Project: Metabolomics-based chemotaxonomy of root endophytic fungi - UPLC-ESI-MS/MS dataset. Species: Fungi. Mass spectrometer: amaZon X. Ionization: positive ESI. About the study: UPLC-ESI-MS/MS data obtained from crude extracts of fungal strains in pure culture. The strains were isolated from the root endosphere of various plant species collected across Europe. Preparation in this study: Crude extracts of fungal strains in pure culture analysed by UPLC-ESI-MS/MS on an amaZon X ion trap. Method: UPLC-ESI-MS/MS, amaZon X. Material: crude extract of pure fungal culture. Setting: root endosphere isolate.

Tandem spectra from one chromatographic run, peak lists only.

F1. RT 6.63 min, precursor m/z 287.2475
153.0727:4 179.0167:6 199.1433:4 213.1366:6 218.8288:4 225.0161:4 226.0392:5 229.0266:8 231.0979:4 241.0285:24 242.0558:3 243.1248:7 255.1530:4 257.0663:82 258.0468:11 259.0690:18 262.8524:3 263.8563:6 267.1066:16 268.1115:9 269.0164:100 269.9896:20

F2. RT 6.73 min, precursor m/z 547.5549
232.9413:8 234.9274:5 292.9456:7 294.9353:5 299.9911:3 333.0527:2 334.9832:2 360.0078:28 360.9976:3 362.0446:13 417.0777:1 420.0148:100 421.0324:17 422.0009:42 460.0576:11 462.0809:3 511.2234:1 520.1727:1 528.1361:2 529.1438:4 530.0757:2 531.1028:3

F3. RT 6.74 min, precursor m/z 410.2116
134.1154:8 162.0574:29 190.0219:61 191.0607:6 283.1478:100 284.1778:15 287.0844:2 288.7168:3 289.0597:24 289.8625:3 290.1795:2 328.1469:2 335.8058:3 341.0907:2 362.1566:2 363.1031:5 363.9559:2 365.0486:3 380.2865:3 390.1683:4 391.2329:5 392.1930:2

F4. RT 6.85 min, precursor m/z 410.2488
134.0736:8 151.0772:8 162.0757:33 163.0646:5 190.0490:78 191.1364:3 283.1469:100 284.1521:9 288.3081:4 289.1030:20 305.2259:2 311.1097:3 329.0082:14 349.1929:3 350.0447:3 363.1456:2 365.1045:4 379.2068:4 390.2280:6 391.2386:16 392.1685:13 393.1078:6

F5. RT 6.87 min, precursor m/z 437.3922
239.1275:11 263.1073:19 269.0214:9 279.0897:9 281.1145:29 297.1236:11 299.2370:10 309.1065:12 325.1068:15 337.0788:9 361.1899:13 391.2190:11 400.2453:16 401.1807:30 402.1876:18 407.2523:12 409.1970:14 418.1772:11 418.3567:10 419.2228:100 420.2359:36 421.1407:18

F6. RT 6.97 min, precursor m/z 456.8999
237.1189:7 255.1668:6 263.1428:13 271.0462:8 281.1318:8 297.0950:6 299.1872:8 317.1967:7 327.2137:6 367.2322:8 377.1965:11 385.2368:12 403.2200:21 409.1914:8 419.2010:21 420.2817:10 421.2367:35 422.1839:20 437.2477:49 438.2007:12 439.1737:100 440.1779:23

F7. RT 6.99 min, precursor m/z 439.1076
180.0919:14 235.1333:8 237.0830:9 263.1068:11 281.1130:9 283.1033:9 293.1523:8 295.0987:9 307.1550:8 363.1899:10 365.1227:8 379.2024:9 391.2941:11 392.1767:8 393.2545:8 401.2272:15 403.1848:25 409.2442:12 419.2079:46 420.2371:11 421.2540:100 422.2034:23

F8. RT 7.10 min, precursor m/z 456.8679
251.0986:4 265.0703:5 271.1051:4 279.1027:7 295.0883:7 297.1039:5 299.1429:4 343.0643:100 344.0283:16 345.1017:4 349.2195:4 389.1988:4 403.2481:5 409.3022:4 411.2482:5 419.2452:10 420.2454:5 421.2291:17 437.2503:38 438.1994:14 439.2074:40 440.1578:8

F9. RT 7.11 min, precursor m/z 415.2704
227.0842:4 259.0446:9 272.9639:20 274.1049:6 285.0202:5 286.9765:5 303.0489:100 304.0060:15 321.0430:6 339.0865:12 353.2004:5 358.0796:4 359.0554:5 367.0381:7 371.1149:6 379.1086:16 394.4592:5 395.2068:11 396.3340:5 397.1473:36 398.1226:5 407.0851:4

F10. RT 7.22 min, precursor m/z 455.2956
279.1250:7 281.1460:8 295.1846:14 297.1479:8 325.1769:6 343.0344:100 344.0390:17 361.2297:8 367.1585:6 393.3690:7 401.2901:6 407.2241:9 409.3656:6 417.2724:9 419.2254:26 420.1678:8 423.2859:8 435.2160:48 436.2658:18 437.1852:65 438.1999:36 439.2324:8

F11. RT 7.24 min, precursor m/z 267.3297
123.0622:24 127.0483:19 134.9933:18 137.0623:39 139.0543:81 141.1315:28 147.0519:15 149.1019:17 151.0518:25 153.0436:25 155.1863:17 168.0383:34 169.1541:43 179.0426:15 181.0986:14 183.0504:20 205.2007:18 206.0306:24 207.0364:100 208.0340:47 221.1406:16 247.2087:21

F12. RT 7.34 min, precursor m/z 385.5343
183.1827:3 185.1401:2 203.1300:3 213.1226:4 215.1207:6 231.0633:7 251.1294:3 253.1641:2 255.1931:6 265.1337:4 267.2087:3 271.1387:2 307.1610:4 309.1823:4 321.2533:7 337.2138:9 339.2302:9 349.2507:21 350.2338:4 367.2446:100 368.2103:23 369.2289:3

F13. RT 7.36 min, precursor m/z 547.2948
199.1014:2 255.1414:1 256.9832:1 277.1513:1 292.9399:2 294.9014:2 300.0661:1 359.9814:9 361.0509:1 362.0105:2 367.2178:11 368.3031:4 384.8672:3 385.2437:100 386.2502:17 420.0050:20 421.0422:4 421.9948:9 460.1728:2 461.9722:1 529.1418:4 531.0851:1

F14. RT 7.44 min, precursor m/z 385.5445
161.1281:6 203.1501:4 215.1245:6 225.0945:8 226.1366:5 227.1161:4 231.0681:5 249.0863:5 291.0891:5 309.1111:4 315.0912:5 321.1445:4 337.2535:8 339.2587:11 341.1625:5 349.1979:15 366.1944:8 367.2077:100 368.2458:7 369.0588:5 370.1772:9 371.1489:5

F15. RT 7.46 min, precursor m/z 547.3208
232.9544:6 292.9636:4 294.9117:3 300.0054:5 301.9422:4 342.0004:6 344.0211:4 360.0057:39 361.0301:5 362.0216:16 367.2685:5 368.2611:3 378.0061:3 385.2302:32 386.2249:7 402.0746:5 420.0306:100 420.9917:17 422.0200:40 487.0694:12 528.9811:6 530.1886:4

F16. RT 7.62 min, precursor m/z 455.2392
253.0650:3 279.0721:3 295.1269:7 309.1309:5 313.1161:3 321.1948:4 325.0465:11 342.0385:3 343.0305:100 344.0709:18 371.1426:3 393.1688:3 399.1982:4 409.2816:4 417.2392:11 419.2278:9 420.2520:4 435.2243:14 436.1480:5 437.1945:27 438.2607:6 439.1591:3

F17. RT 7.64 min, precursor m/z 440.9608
259.0580:18 269.1853:8 281.0737:9 283.1096:10 286.1546:8 287.1624:8 299.1215:18 327.1077:20 335.1926:9 353.1167:8 365.2650:9 387.2229:11 393.2508:14 403.2033:20 404.2453:10 405.2339:36 406.2842:10 411.1915:9 421.2120:100 422.2419:31 423.2466:61 424.1714:22

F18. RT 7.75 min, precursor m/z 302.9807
161.0615:2 199.1106:2 201.0218:2 211.0844:2 225.1400:2 227.1156:2 245.0558:2 256.1172:3 257.0400:6 258.0803:2 259.0492:19 270.1020:2 271.1304:3 273.0160:18 273.2227:3 280.8372:4 283.0385:41 283.9955:9 285.0285:100 286.0870:3 293.1469:2 301.0222:4

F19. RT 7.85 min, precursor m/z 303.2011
141.9592:6 174.0941:15 177.1076:6 189.0849:7 227.0671:6 240.1654:13 243.1917:21 244.9773:8 255.1309:18 256.1142:8 257.1160:9 259.0849:14 260.0187:6 267.1206:6 273.0381:16 277.8679:7 280.7732:7 283.0500:91 284.0426:44 285.0209:100 286.0288:13 301.0558:24

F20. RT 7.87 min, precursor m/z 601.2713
233.1559:4 291.1664:6 309.1271:5 451.0829:6 538.0228:5 539.8552:5 542.0384:5 547.2634:4 554.1904:5 554.6452:6 556.1790:5 564.9431:7 566.2174:6 567.3330:6 581.0209:12 581.2758:7 582.0266:28 582.4172:8 583.0576:100 584.0538:38 585.0043:9 599.2187:4

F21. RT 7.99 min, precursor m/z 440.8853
241.1127:12 243.0990:19 247.1225:14 259.1298:10 265.1362:20 283.1413:29 285.1296:12 299.1388:17 301.1625:12 309.1500:11 317.1808:13 335.1754:15 353.1533:17 387.2560:26 393.2638:16 403.2433:18 405.2517:78 406.2950:12 421.2175:100 422.2672:43 423.2470:86 424.2480:14

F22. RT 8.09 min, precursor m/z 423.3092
239.0989:34 243.1428:18 257.1206:19 261.1521:15 263.1164:14 265.1057:16 279.1080:22 281.1091:18 293.1349:16 297.1603:20 309.1509:18 323.1873:20 333.1710:19 351.1649:20 355.1259:70 363.1617:25 387.1813:13 393.2321:19 403.2029:99 404.2025:36 405.2079:100 406.2739:23

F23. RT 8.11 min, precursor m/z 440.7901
227.0710:12 235.1144:10 239.0990:16 263.1260:13 265.0836:9 279.1162:44 281.1424:20 299.1376:9 307.1430:11 325.1927:23 326.1750:11 333.1093:11 339.2033:9 385.1812:13 393.2459:9 395.2022:9 403.2301:55 404.2605:22 405.2441:35 421.2206:100 422.2253:46 423.2377:47

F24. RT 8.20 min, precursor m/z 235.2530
117.0639:4 131.1039:10 133.1318:7 135.1034:7 141.0914:3 142.0684:3 144.1673:4 147.1126:13 157.0712:21 159.1063:100 161.1097:9 165.0920:7 175.1150:34 176.0958:33 179.0638:6 185.0999:29 189.1228:62 191.1510:98 193.0373:9 203.0986:62 207.1188:19 217.0739:21

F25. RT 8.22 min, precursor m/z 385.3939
135.1741:8 161.1731:8 163.1143:7 185.1253:8 187.1811:7 199.1029:7 201.1234:11 213.1206:10 215.1439:13 225.1561:7 229.1340:7 231.1007:19 255.1732:8 257.1594:8 267.1575:8 321.2324:21 337.1996:10 339.2310:13 349.2304:41 350.2399:8 367.2362:100 368.2523:26

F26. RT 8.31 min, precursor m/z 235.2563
119.0428:6 131.1127:10 133.1646:6 135.0746:6 141.0296:3 144.1195:5 147.1380:20 151.0494:5 157.0708:13 159.1168:92 161.0955:12 162.0947:3 175.1214:36 176.0998:31 179.0389:5 185.0884:21 189.1115:68 191.1095:100 193.1097:10 203.0881:58 207.0970:27 217.0940:21

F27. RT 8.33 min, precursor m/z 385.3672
161.0504:9 185.1388:9 187.0481:10 215.1053:26 217.1493:15 241.1990:11 253.1085:10 255.1337:10 259.1514:17 271.0578:25 273.0134:9 281.1808:11 302.1290:10 321.1934:10 337.2068:16 339.1738:9 340.1490:11 349.2379:35 366.0861:14 366.2784:9 367.1924:100 368.2101:21

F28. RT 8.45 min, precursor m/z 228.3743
149.0520:11 153.9595:22 154.8024:17 168.0526:11 185.0536:66 191.0919:100 195.1464:11 209.0852:62

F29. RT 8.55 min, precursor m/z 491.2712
165.1028:7 247.0938:8 257.0750:100 258.1023:14 346.0952:23 410.3194:12 430.1276:7 437.2078:7 447.2497:10 449.1882:8 453.2546:13 454.2250:9 455.2131:15 456.2092:11 457.1570:9 461.1689:7 471.2081:30 472.2394:24 473.2530:34 474.0349:17 474.2468:11 475.1690:11

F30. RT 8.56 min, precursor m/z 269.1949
122.0527:54 138.9288:89 146.1132:20 155.0530:21 179.1765:25 183.1782:26 187.0842:62 197.0219:39 205.0268:60 207.1760:15 209.0837:25 221.1156:14 222.0015:26 223.1779:16 225.0093:100 227.0186:42 231.1160:18 235.1468:41 239.0835:43 247.0217:40 249.1650:17 251.1018:30

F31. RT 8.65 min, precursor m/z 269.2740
125.0844:8 155.0529:43 163.1467:49 171.2082:8 174.8947:24 181.1469:50 185.1470:49 191.2090:10 206.0531:19 211.1326:100 226.1429:3 231.1155:18 235.0846:13 239.9479:2 247.0529:35 249.0490:3 251.1420:23

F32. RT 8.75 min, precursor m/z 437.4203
237.1289:22 261.0984:17 263.1017:21 265.1411:26 279.1044:38 281.0941:20 283.1338:58 285.1638:38 295.1199:23 305.2374:18 307.1980:23 361.2040:19 389.2158:27 391.1868:25 393.2755:24 401.2165:39 403.1990:29 417.2173:73 418.2059:46 419.2261:100 420.2242:30 421.2203:70

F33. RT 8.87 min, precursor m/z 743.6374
220.0427:11 327.1425:4 355.0746:14 395.1841:20 396.1704:5 422.4101:4 422.7486:10 423.1515:100 424.1762:21 427.1083:3 444.2397:4 494.1063:4 511.9631:3 512.3258:16 513.3230:7 572.4293:3 607.1846:4 675.2286:17 707.4753:3 724.5649:3 725.2649:6 725.8882:4

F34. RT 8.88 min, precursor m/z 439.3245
229.1361:10 231.1770:7 245.0730:6 265.1448:7 267.1359:6 277.1211:6 279.1268:9 281.1023:9 283.1452:13 284.1415:6 285.1155:9 295.1524:8 365.2024:6 381.1623:9 393.2378:14 401.2404:9 403.2031:29 404.2509:9 419.2090:32 420.2052:16 421.2381:100 422.2146:31

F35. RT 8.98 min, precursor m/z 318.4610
109.0917:2 197.0533:1 252.2647:5 259.9905:1 264.2480:5 265.2017:5 266.1661:1 270.0599:1 270.2730:2 282.2492:62 283.2415:18 300.2740:100 301.2885:16

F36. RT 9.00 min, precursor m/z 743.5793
318.3901:9 355.1135:15 376.8881:6 395.1781:17 423.1696:100 424.2126:21 494.1623:8 512.2727:27 572.5659:7 581.1173:8 629.1113:7 675.2873:18 676.2283:9 684.9800:6 698.2022:7 711.3374:6 723.1412:9 723.5447:7 724.1352:11 724.4052:7 725.1668:20 726.3361:15

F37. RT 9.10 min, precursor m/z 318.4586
121.0808:2 128.8933:2 135.1577:2 173.0684:2 191.0698:2 205.1100:2 242.9661:2 255.0442:2 256.2903:3 264.2153:7 265.2292:9 266.1656:2 270.2972:7 280.2242:4 282.3119:55 283.2342:4 291.8033:2 298.2516:5 299.1712:6 300.2597:100 301.2701:14 302.2881:2

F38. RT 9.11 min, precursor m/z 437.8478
225.1386:15 263.1243:9 265.1209:15 277.0969:75 278.1198:16 279.1154:26 291.1698:17 295.1022:46 297.1133:16 303.1663:11 307.1410:13 339.1502:10 365.1898:13 373.2283:12 391.1866:12 401.2199:22 402.1703:9 407.2148:11 409.2386:27 419.2043:100 420.2136:18 421.2061:17

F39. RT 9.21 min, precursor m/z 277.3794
121.1438:19 123.1102:14 133.1401:13 135.1377:15 147.0427:13 149.1873:16 153.0888:8 161.1205:26 163.1530:15 167.0941:9 171.1268:23 175.1331:26 189.0997:17 193.1001:20 195.1158:11 207.0740:48 217.1812:40 221.0648:20 231.1026:16 241.1480:92 242.1144:9 259.1752:100

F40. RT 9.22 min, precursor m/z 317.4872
147.0834:15 156.1157:16 191.0532:15 198.9907:21 207.1466:16 211.1779:25 215.0843:29 216.9068:58 217.9594:11 221.1465:16 225.0641:22 253.2092:19 255.2002:39 257.7097:13 269.8664:22 271.1467:11 282.2896:94 297.8954:25 298.1003:55 298.8861:10 299.1202:28 300.2479:100

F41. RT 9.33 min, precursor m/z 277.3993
107.0915:19 121.1262:44 123.1157:14 133.1282:35 135.1404:51 147.1141:23 149.1294:82 161.0747:33 163.1219:16 171.1242:28 175.1456:30 177.1000:23 185.1481:20 189.1419:21 193.1734:17 207.1104:55 217.1469:56 221.1233:34 231.1873:50 241.1340:79 257.1700:23 259.1712:100

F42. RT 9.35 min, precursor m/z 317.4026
135.1237:18 162.1779:12 203.1541:19 253.1763:25 254.2868:12 259.0218:11 261.1060:13 264.2093:16 269.9374:43 272.2606:13 272.9474:14 282.2755:92 288.1353:25 288.9551:12 297.2106:82 297.9117:23 298.2424:98 299.1679:100 300.3157:87 304.9929:13 308.7834:16 314.9669:23

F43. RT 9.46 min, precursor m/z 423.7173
173.1104:21 225.0994:36 229.1079:28 237.0676:11 249.1646:13 251.1031:11 263.1895:16 265.1038:81 266.2310:25 267.1298:19 283.0833:14 305.1191:15 307.2174:17 317.1729:12 319.1356:17 387.2240:23 389.2899:12 394.2780:38 395.1986:12 405.2466:100 406.2596:51 407.2431:27

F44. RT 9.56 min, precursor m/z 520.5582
184.0294:100 185.0618:7 502.2802:92 503.2718:20 504.2794:2

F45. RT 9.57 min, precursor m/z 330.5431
104.0218:11 172.9594:7 187.0869:22 188.0531:6 191.1408:10 205.2406:8 215.0540:12 255.2719:11 265.0293:9 268.3361:7 271.0878:10 272.1488:18 279.0222:13 279.9913:8 286.3046:6 294.2400:100 295.1839:7 301.1921:9 303.1467:14 312.3013:74 312.9404:17 313.1566:37

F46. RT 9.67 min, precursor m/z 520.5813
184.0452:100 185.0578:6 300.2433:2 311.2094:2 356.3407:3 365.2083:3 381.2438:2 406.9896:2 407.1606:2 447.2786:2 461.1808:2 468.1056:3 475.0788:2 480.3672:1 482.5218:2 501.2411:3 502.2803:80 503.3069:19 504.3426:6 510.9878:3 512.3539:2 518.9918:2

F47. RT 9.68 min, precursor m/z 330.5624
196.0452:32 197.9461:40 199.0458:33 201.0544:50 217.1466:27 249.0530:33 256.0048:33 257.1331:34 258.0872:30 271.1699:38 273.0470:55 279.1161:36 281.0562:56 282.0163:55 283.0795:33 284.0962:39 293.0933:51 299.0220:39 311.2285:71 312.2256:86 313.1273:100 321.0851:63

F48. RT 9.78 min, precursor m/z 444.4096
170.1071:10 188.1074:62 189.1613:14 283.1386:19 300.3197:9 301.0525:7 315.2214:9 319.0602:10 333.1536:16 340.3295:12 358.2668:11 397.2797:8 399.2400:7 407.2656:14 408.3416:15 409.2239:15 412.3376:36 424.3377:25 425.2793:90 426.3128:100 427.2723:67 428.0948:9

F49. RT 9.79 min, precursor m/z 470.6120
176.0469:11 198.1397:14 215.0547:16 216.1685:55 317.2261:10 321.1794:11 327.1668:11 392.0651:13 393.2691:12 407.3297:11 408.2602:13 410.1106:13 411.2092:14 425.2581:33 435.3183:31 438.2353:19 439.1658:14 451.3011:77 452.2533:53 452.4746:11 453.2425:100 454.2999:80

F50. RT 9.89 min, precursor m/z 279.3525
109.1369:14 119.0982:14 121.1179:17 123.1304:19 137.1150:15 149.1161:23 151.1295:13 161.1781:12 163.1080:13 167.1322:17 173.0758:31 177.1064:20 179.1271:12 181.1217:14 187.1324:12 191.1036:15 195.1043:16 209.1250:24 219.1837:28 223.1194:16 243.1973:100 261.2037:76

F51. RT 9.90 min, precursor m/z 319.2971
167.0851:5 175.0222:13 177.0525:4 188.9760:11 190.1150:4 193.2089:9 207.1088:24 216.9985:6 229.1152:4 242.9594:12 255.0843:5 265.3031:5 281.9906:14 283.1155:5 286.0843:16 290.0223:4 294.8029:5 299.1051:31 299.7403:4 300.3036:69 301.2745:100 302.1808:4

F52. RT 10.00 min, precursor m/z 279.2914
107.1307:31 121.1569:41 131.0854:22 135.1637:44 137.1404:21 145.1032:24 147.1591:20 149.1005:54 161.0941:40 163.1255:35 167.0931:18 173.1093:20 175.1297:28 181.1100:24 219.1915:28 221.0887:28 231.1811:20 241.1709:51 243.1812:91 259.1310:74 260.1135:21 261.1879:100

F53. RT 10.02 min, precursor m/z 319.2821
161.1781:19 165.1783:21 189.0750:48 195.1532:33 207.1588:24 229.1140:18 236.9730:24 247.2083:29 257.0967:18 258.0217:14 271.2985:25 273.0663:17 275.0364:34 277.1636:44 281.1938:20 282.2880:71 289.9574:20 299.2868:98 300.2673:100 301.0650:32 302.1345:25 303.2405:17

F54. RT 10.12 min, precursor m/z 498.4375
144.0366:2 169.9933:1 200.1068:1 226.1069:1 236.1437:9 237.1382:1 244.1542:4 371.1880:17 372.2165:3 388.3972:1 393.1260:1 409.3038:1 436.2901:2 463.2076:1 467.2693:2 469.2953:1 472.0130:1 479.2733:4 480.2962:100 481.2940:33 482.2963:5 488.0847:1

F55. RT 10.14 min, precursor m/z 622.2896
327.9969:3 390.8938:3 551.0167:3 551.9525:3 552.9733:4 576.9649:2 577.9766:10 578.9862:65 579.9603:47 580.9836:12 590.0144:5 590.8784:3 591.8845:3 592.0848:4 593.0502:3 594.0072:100 595.0065:60 595.9902:10 603.2786:4 604.1902:4 606.9478:4 620.0701:22

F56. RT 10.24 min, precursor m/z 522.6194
184.0601:100 185.0391:5 475.5219:1 478.0220:1 504.3110:98 505.2802:18 505.5576:4 506.2488:1 506.4205:1 513.7515:3

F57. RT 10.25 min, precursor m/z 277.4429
105.1444:21 107.0947:26 121.1226:24 131.1230:25 133.1017:27 135.1143:36 147.1023:36 149.1193:61 161.0768:40 163.1072:37 165.1403:58 171.1538:28 175.1060:34 177.1216:22 179.1166:50 185.0818:43 189.0897:24 207.1408:24 217.1830:37 231.2085:52 241.1522:82 259.1781:100

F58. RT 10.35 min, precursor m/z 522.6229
184.0497:72 185.0480:3 267.1555:3 295.0250:3 315.0975:6 361.2208:6 381.2452:3 391.2419:5 394.0805:4 438.4142:3 475.2260:4 476.2892:4 490.1842:4 499.9623:3 503.2238:8 504.3057:100 504.9872:4 505.3312:33 506.2378:8 506.4631:3 507.2405:4 512.5289:5

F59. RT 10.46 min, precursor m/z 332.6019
189.1066:2 197.1421:2 215.1069:2 240.2244:100 241.2721:17 243.1436:2 253.1642:4 254.2037:2 257.1639:2 271.1910:12 272.1136:2 303.2071:4 313.1212:3

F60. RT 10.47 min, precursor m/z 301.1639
132.8969:19 137.0218:26 144.9907:29 186.8857:26 213.0242:26 219.0845:26 234.1468:21 241.2165:26 243.0385:27 244.8968:36 253.2595:47 255.1301:21 263.1030:43 265.2383:22 269.1155:31 271.0840:34 272.1000:39 275.9910:33 281.0742:83 281.2495:40 282.3410:85 283.0169:100
